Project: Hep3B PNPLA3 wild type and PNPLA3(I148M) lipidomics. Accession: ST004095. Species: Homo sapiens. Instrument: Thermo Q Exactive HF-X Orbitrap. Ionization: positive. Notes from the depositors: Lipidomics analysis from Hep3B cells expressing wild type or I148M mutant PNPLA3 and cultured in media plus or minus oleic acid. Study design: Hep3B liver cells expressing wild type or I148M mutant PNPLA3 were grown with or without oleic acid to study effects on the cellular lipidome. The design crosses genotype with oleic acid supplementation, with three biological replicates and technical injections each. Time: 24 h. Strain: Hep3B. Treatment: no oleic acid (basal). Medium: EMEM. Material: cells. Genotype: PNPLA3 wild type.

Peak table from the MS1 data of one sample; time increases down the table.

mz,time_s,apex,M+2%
1306.2769,1074,9.0e5,-
214.3438,1074,6.8e5,-
709.7201,1074,6.5e5,-
1244.3616,1074,6.2e5,98
688.6006,1075,4.7e6,14
614.6235,1075,4.0e6,11
264.2684,1075,1.8e6,-
708.6976,1075,7.4e5,-
836.7327,1075,7.3e5,-
696.5924,1075,7.2e5,-
986.8833,1075,6.4e5,-
779.7958,1075,5.5e5,-
829.7162,1075,6.7e6,17
840.7285,1075,6.5e6,-
723.6017,1075,4.9e6,-
822.7184,1075,1.8e6,25
1412.9585,1075,9.7e5,-
660.6651,1075,7.9e5,-
656.6567,1075,5.5e5,-
862.7093,1076,1.2e6,-
1441.4233,1076,7.0e5,95
1813.4973,1080,2.4e6,-
735.5692,1080,1.4e6,23
1812.4976,1080,1.4e6,-
217.1047,1080,7.7e5,-
700.6063,1081,1.2e6,-
721.5807,1081,7.0e5,-
830.6636,1085,3.2e6,24
676.6606,1086,1.1e6,-
658.6495,1086,8.4e5,-
698.6425,1086,8.0e5,-
1364.9503,1087,6.2e5,-
995.9110,1088,1.4e6,28
664.6622,1088,1.3e6,-
646.6507,1088,1.1e6,-
1362.9440,1089,1.8e6,-
854.6996,1090,5.7e5,-
795.6284,1091,5.8e6,17
839.6650,1091,4.0e6,22
817.6102,1091,3.8e6,19
622.6497,1091,1.5e6,-
833.5841,1091,1.1e6,-
706.6133,1091,6.5e5,-
880.6767,1091,6.4e5,-
674.6445,1091,6.4e5,-
868.6788,1091,6.3e5,-
733.6244,1091,5.7e5,-
369.3515,1092,3.1e6,-
652.6603,1092,2.5e6,-
711.5686,1092,2.1e6,13
1371.9332,1092,1.3e6,47
1393.9128,1092,9.9e5,48
671.5763,1092,8.0e5,-
367.3357,1092,5.7e5,-
1304.3653,1094,5.6e6,76
1438.9744,1094,1.5e6,-
1303.3645,1095,4.2e6,-
1886.5155,1095,1.3e6,-
1516.4395,1095,6.7e5,-
865.7663,1096,8.6e5,-
681.5942,1097,7.4e5,-
762.6598,1097,7.2e5,-
788.6756,1098,1.2e6,-
573.4876,1098,8.5e5,-
838.7481,1098,7.3e5,-
1397.9487,1099,2.9e6,36
1419.9265,1099,1.7e6,45
665.6549,1100,3.5e6,-
1464.9907,1100,2.3e6,-
708.6973,1100,6.4e5,-
664.6610,1100,4.6e6,-
646.6501,1100,3.4e6,17
743.6164,1101,3.0e6,-
696.6503,1101,2.6e6,12
759.5912,1101,9.4e5,-
493.4248,1101,8.6e5,-
467.4096,1101,7.5e5,-
521.4564,1101,6.2e5,-
661.6124,1101,6.2e5,-
712.6450,1102,5.1e6,19
722.6658,1102,3.9e6,13
727.6205,1102,1.4e6,-
717.6035,1102,1.2e6,22
423.3831,1102,1.1e6,-
313.2736,1102,6.5e5,-
339.2894,1102,5.4e5,-
652.6603,1103,2.2e6,12
760.6925,1103,5.8e5,-
765.6787,1104,6.9e6,8
866.7800,1104,2.5e6,26
770.6347,1104,1.8e6,-
744.6198,1104,1.5e6,-
899.7282,1104,8.7e5,-
1376.9598,1104,7.9e5,43
844.7347,1105,4.6e6,-
1423.9634,1105,2.8e6,38
871.7357,1105,1.4e6,-
893.7929,1105,1.2e6,-
549.4877,1105,9.7e5,-
940.7388,1105,6.9e5,32
890.7792,1105,6.7e5,-
1445.9426,1106,1.5e6,53
840.7646,1106,1.3e6,-
687.5712,1106,1.2e6,-
370.3550,1106,8.9e5,-
662.6814,1106,8.5e5,-
1032.8206,1106,7.2e5,31
551.5037,1106,7.2e5,-
599.5030,1106,6.6e5,-
898.7238,1107,1.4e6,-
1058.8361,1109,1.5e6,22
1961.5355,1109,1.4e6,-
1960.5343,1109,6.4e5,-
605.5502,1109,5.5e5,-
1402.9754,1110,2.6e6,41
670.6337,1110,6.4e5,-
814.6916,1111,3.7e6,-
840.7079,1111,2.4e6,-
841.7110,1111,2.1e6,-
887.6885,1111,2.0e6,21
903.6621,1111,1.9e6,22
865.7098,1111,1.2e6,-
909.7437,1111,1.1e6,-
776.7487,1111,9.6e5,-
696.6503,1111,7.5e5,-
868.7249,1111,7.0e5,-
518.4935,1111,7.0e5,-
819.6461,1111,5.9e5,-
845.6635,1111,5.5e5,-
864.7646,1112,1.8e6,-
1449.9798,1112,1.5e6,43
804.6825,1112,1.4e6,21
914.7808,1112,9.3e5,-
891.7797,1112,6.2e5,-
1491.0067,1113,1.4e6,-
383.3306,1113,1.1e6,-
1471.9568,1113,7.6e5,66
214.3448,1113,5.9e5,-
1378.3849,1114,5.3e6,87
1377.3836,1114,3.7e6,-
888.7645,1114,9.2e5,-
838.7496,1114,7.8e5,-
1411.9673,1114,5.9e5,-
1428.9906,1115,3.7e6,39
795.6472,1115,2.4e6,-
1364.9594,1115,1.6e6,37
866.7778,1115,1.5e6,-
830.6978,1115,1.2e6,-
811.6218,1115,5.9e5,-
769.6314,1116,3.3e6,-
743.6143,1116,1.8e6,15
658.6473,1116,1.5e6,-
680.7035,1116,1.0e6,-
549.4878,1116,1.0e6,-
785.6064,1116,9.8e5,-
871.7352,1116,7.2e5,-
269.2264,1116,6.1e5,-
759.5910,1116,5.5e5,-
840.7620,1117,6.8e5,-
523.4720,1117,5.5e5,-
1373.9485,1118,1.5e6,-
1375.9546,1118,6.6e5,-
1395.9281,1118,8.7e5,-
700.6580,1120,4.7e6,-
872.7104,1120,3.4e6,20
722.7130,1120,2.0e6,17
1374.9524,1120,1.2e6,-
916.7392,1120,1.1e6,-
1517.0222,1120,8.0e5,-
716.6305,1120,6.5e5,-
846.6954,1121,3.1e6,19
1455.0065,1121,1.8e6,50
942.7545,1121,1.1e6,32
687.5727,1121,6.3e5,-
864.7642,1122,1.2e6,-
1399.9642,1123,5.7e6,37
1421.9417,1123,2.5e6,-
941.8039,1123,7.7e5,-
922.7243,1123,6.5e5,-
838.7495,1123,6.1e5,-
752.6761,1124,6.1e6,16
369.3514,1124,4.6e6,6
967.8197,1124,1.7e6,-
783.6462,1124,1.1e6,-
277.2161,1124,8.8e5,-
547.4720,1124,7.4e5,-
778.6917,1125,6.2e6,-
871.6785,1125,2.3e6,-
726.6601,1125,2.0e6,-
663.5707,1125,1.8e6,-
757.6309,1125,1.3e6,23
828.7088,1125,7.9e5,-
887.6507,1125,7.9e5,-
685.5550,1125,7.5e5,-
731.6145,1125,7.0e5,-
845.6631,1125,1.8e6,-
295.2266,1125,9.4e5,-
861.6370,1125,6.3e5,-
897.6941,1126,9.6e5,-
892.7388,1127,5.5e6,32
802.6928,1127,5.7e5,-
1447.9569,1128,3.1e6,51
573.4874,1128,1.3e6,-
764.7476,1128,9.1e5,-
802.7647,1128,6.6e5,-
1425.9796,1129,7.1e6,42
1493.0215,1129,3.5e6,-
776.7488,1129,1.2e6,-
968.8234,1129,1.0e6,-
750.7332,1129,6.6e5,-
1519.0351,1129,5.8e5,-
800.6881,1129,5.6e5,-
894.8105,1130,1.5e6,30
601.5187,1130,1.4e6,-
790.7610,1130,1.1e6,-
899.7689,1130,6.6e5,-
921.8249,1130,6.1e5,-
1451.4016,1131,2.0e6,-
577.5188,1131,1.2e6,-
338.3415,1131,8.4e5,-
551.5039,1131,7.3e5,-
858.6941,1131,6.0e5,-
1404.9902,1132,2.3e6,35
868.7932,1132,1.2e6,-
893.7972,1132,9.7e5,-
854.7239,1132,7.9e5,-
866.7799,1133,1.4e6,-
968.7711,1133,1.2e6,39
840.7650,1133,5.5e5,-
942.7548,1134,3.2e6,-
804.7107,1135,3.6e6,-
1451.9955,1135,3.0e6,45
1473.9714,1135,1.5e6,58
599.5033,1135,8.9e5,-
809.6624,1135,7.3e5,-
689.5835,1135,5.7e5,-
680.6910,1136,5.4e5,-
1431.0063,1137,4.8e6,39
1413.9790,1137,6.7e5,-
892.7951,1138,1.2e6,-
907.7263,1138,7.0e5,-
863.6502,1139,7.2e5,-
899.7658,1139,6.2e5,-
821.6628,1140,2.9e6,-
847.6777,1140,2.3e6,19
871.7435,1140,1.1e6,-
837.6373,1140,9.8e5,-
896.7110,1140,9.3e5,-
234.0972,1140,8.1e5,-
867.7815,1140,6.0e5,-
1495.0368,1141,4.2e6,41
873.6983,1141,1.6e6,-
868.7935,1141,9.8e5,-
795.6474,1141,9.2e5,-
908.7316,1141,5.6e5,-
1439.9967,1142,6.6e5,-
1457.0207,1142,3.8e6,43
367.3357,1142,1.1e6,-
813.6369,1143,5.5e6,19
848.7332,1143,3.9e6,20
1375.9639,1143,6.0e5,-
787.6216,1144,5.6e6,29
575.5031,1144,3.4e6,-
1567.3789,1144,2.2e6,74
1546.3179,1144,2.1e6,64
682.6140,1144,1.4e6,-
1403.9857,1144,1.2e6,-
760.5243,1144,7.4e5,-
786.2247,1144,7.2e5,-
799.2691,1144,6.6e5,-
400.3206,1144,5.4e5,-
822.7159,1145,4.8e6,14
1515.3499,1145,3.9e6,54
1541.3633,1145,3.4e6,60
1520.3046,1145,2.1e6,60
761.6080,1145,2.0e6,-
1489.3348,1145,1.8e6,50
1494.2916,1145,1.1e6,51
709.6233,1145,7.7e5,-
1366.9758,1145,7.7e5,40
297.2420,1145,7.7e5,-
1593.3956,1145,7.3e5,92
493.4247,1146,7.4e6,-
547.4717,1146,5.8e6,-
745.6265,1146,5.7e6,-
467.4092,1146,5.0e6,-
520.5086,1146,4.7e6,-
523.4723,1146,4.4e6,-
1525.4200,1146,2.5e6,-
808.7402,1146,1.8e6,-
994.7843,1146,1.6e6,37
796.7034,1146,1.5e6,-
1423.9571,1146,1.4e6,-
854.7218,1146,1.3e6,-
1572.3372,1146,1.3e6,-
724.6813,1146,1.2e6,-
878.8168,1146,8.3e5,-
782.7205,1146,7.0e5,-
279.2315,1146,6.6e5,-
1562.2951,1146,6.3e5,-
918.7540,1147,4.2e6,-
1401.9801,1147,3.1e6,-
750.6957,1147,1.5e6,-
906.7545,1147,1.2e6,-
776.7482,1147,8.9e5,-
968.7701,1148,4.8e6,40
804.7786,1148,3.9e6,-
1392.9900,1148,3.6e6,36
778.7633,1148,2.6e6,23
802.7651,1148,1.5e6,-
658.5962,1148,1.4e6,-
764.7483,1148,7.7e5,-
772.9330,1148,6.7e5,-
839.6524,1149,2.2e6,-
944.7691,1149,2.1e6,-
904.8309,1149,8.3e5,-
512.3006,1149,6.3e5,-
1427.9947,1150,6.5e6,43
1449.9720,1150,2.7e6,-
830.7250,1150,2.7e6,-
1483.0360,1150,7.1e5,76
823.6783,1151,7.4e6,-
518.4931,1151,1.8e6,-
874.7493,1151,1.4e6,-
899.7083,1151,1.5e6,-
573.4873,1151,1.3e6,-
866.6697,1151,5.9e5,-
865.6615,1152,6.6e5,-
688.6321,1152,6.0e5,-
873.6940,1153,3.5e6,-
601.5185,1153,2.7e6,-
847.6775,1153,2.4e6,-
519.4405,1154,2.0e6,-
889.6677,1154,1.1e6,40
761.5873,1154,9.7e5,-
1475.9868,1155,2.1e6,56
603.5328,1155,6.1e5,-
725.6864,1156,1.7e6,-
724.6813,1156,1.7e6,-
339.2891,1156,6.3e5,-
313.2734,1156,5.8e5,-
1454.0098,1157,4.7e6,51
577.5186,1157,3.4e6,-
755.6951,1157,2.3e6,-
717.6124,1157,1.2e6,-
698.6667,1157,1.1e6,-
438.3788,1157,1.0e6,-
1655.3897,1157,1.0e6,97
520.4440,1157,8.8e5,-
659.5083,1157,8.8e5,-
391.2837,1157,5.8e5,-
936.7429,1158,4.1e6,21
603.4403,1158,1.9e6,-
535.3780,1158,1.6e6,-
645.4883,1158,1.6e6,-
1744.4057,1158,1.6e6,-
781.6129,1158,1.5e6,-
467.3152,1158,1.5e6,-
399.2521,1158,1.4e6,-
1250.1350,1158,1.3e6,-
577.4252,1158,1.3e6,-
671.5030,1158,1.3e6,-
739.5692,1158,1.1e6,-
441.2991,1158,9.9e5,-
509.3623,1158,9.3e5,-
727.5650,1158,9.3e5,-
888.4079,1158,8.9e5,-
873.1258,1158,8.5e5,-
664.6964,1158,8.1e5,-
1267.1452,1158,7.8e5,-
523.3782,1158,7.5e5,-
591.4402,1158,7.3e5,-
796.7197,1158,7.3e5,-
1661.3496,1158,6.6e5,-
1681.4065,1158,6.5e5,95
237.1119,1158,6.1e5,-
1687.3652,1158,5.4e5,-
993.8446,1158,5.4e5,-
970.7857,1158,5.0e6,-
901.6465,1158,3.8e6,26
551.5029,1158,2.8e6,-
713.5499,1158,1.8e6,-
214.3467,1158,9.5e5,-
1407.0052,1158,9.0e5,-
455.3147,1158,8.5e5,-
1629.3761,1158,7.6e5,-
975.7407,1158,5.6e5,-
996.8011,1159,1.3e6,50
949.7263,1159,8.8e5,-
973.7962,1159,7.7e5,-
1600.4425,1160,2.5e6,102
1433.0214,1160,2.5e6,-
1599.4417,1160,1.5e6,-
537.4426,1160,6.5e5,-
536.4373,1161,8.8e5,-
1565.4131,1161,6.8e5,-
900.7643,1162,9.5e5,-
545.4561,1162,9.3e5,-
665.5980,1163,4.0e6,-
1459.0361,1163,3.8e6,42
